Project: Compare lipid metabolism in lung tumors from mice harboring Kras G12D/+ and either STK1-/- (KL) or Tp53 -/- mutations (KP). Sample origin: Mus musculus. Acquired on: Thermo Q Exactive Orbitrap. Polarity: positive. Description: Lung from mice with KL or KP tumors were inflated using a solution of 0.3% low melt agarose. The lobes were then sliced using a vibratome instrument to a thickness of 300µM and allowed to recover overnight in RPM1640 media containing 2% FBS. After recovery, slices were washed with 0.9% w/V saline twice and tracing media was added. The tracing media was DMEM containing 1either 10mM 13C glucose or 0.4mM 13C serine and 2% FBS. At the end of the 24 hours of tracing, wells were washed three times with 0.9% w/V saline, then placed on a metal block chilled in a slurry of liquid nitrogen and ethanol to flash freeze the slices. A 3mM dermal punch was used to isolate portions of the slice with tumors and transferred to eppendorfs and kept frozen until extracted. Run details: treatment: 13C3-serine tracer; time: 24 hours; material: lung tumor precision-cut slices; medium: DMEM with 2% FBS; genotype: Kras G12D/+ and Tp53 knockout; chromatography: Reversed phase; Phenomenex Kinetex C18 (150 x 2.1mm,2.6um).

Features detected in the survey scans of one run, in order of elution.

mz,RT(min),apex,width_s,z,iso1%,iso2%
1445.022,16.35,1.3e6,18,-,-,-
704.691,16.37,2.0e6,7,-,-,-
1449.977,16.37,7.6e5,8,1,86,-
1428.999,16.38,1.0e6,17,1,56,-
956.845,16.39,5.3e6,103,-,-,-
1447.030,16.39,5.7e5,17,-,-,-
686.681,16.40,1.2e6,7,1,64,-
705.695,16.40,9.2e5,8,-,-,-
738.618,16.40,6.7e5,7,1,59,-
864.749,16.41,1.1e6,24,-,-,-
937.806,16.41,7.7e5,25,-,-,-
1001.827,16.42,2.2e6,41,1,52,-
913.838,16.42,8.6e5,17,-,-,-
746.665,16.42,5.4e5,8,-,-,-
958.852,16.42,1.2e6,37,-,-,-
891.782,16.42,1.0e6,26,1,73,-
982.823,16.42,8.6e5,16,-,-,-
1791.529,16.42,8.0e5,16,-,-,-
1024.833,16.42,5.4e5,19,-,-,-
932.807,16.43,2.6e6,36,-,-,-
972.743,16.43,8.7e5,13,1,59,-
958.792,16.43,7.5e5,24,-,-,-
911.818,16.44,4.3e6,32,-,-,-
684.614,16.44,1.5e6,9,1,48,-
957.848,16.45,3.2e6,64,-,-,-
913.761,16.45,2.3e6,29,1,66,26
941.807,16.45,1.1e6,13,-,-,-
874.727,16.46,4.1e6,16,1,58,-
931.806,16.46,2.1e6,19,-,-,-
958.771,16.46,7.1e5,21,-,-,-
1790.604,16.46,6.2e5,4,-,-,-
589.516,16.47,1.0e6,7,1,55,-
998.817,16.48,3.3e6,37,-,-,-
923.726,16.48,2.1e6,23,1,35,-
912.819,16.48,2.1e6,23,-,-,-
1000.824,16.48,1.3e6,21,-,-,-
942.809,16.48,8.8e5,12,-,-,-
909.759,16.48,6.8e5,19,-,-,-
563.540,16.49,2.3e6,35,-,-,-
1790.520,16.49,6.1e5,20,-,-,-
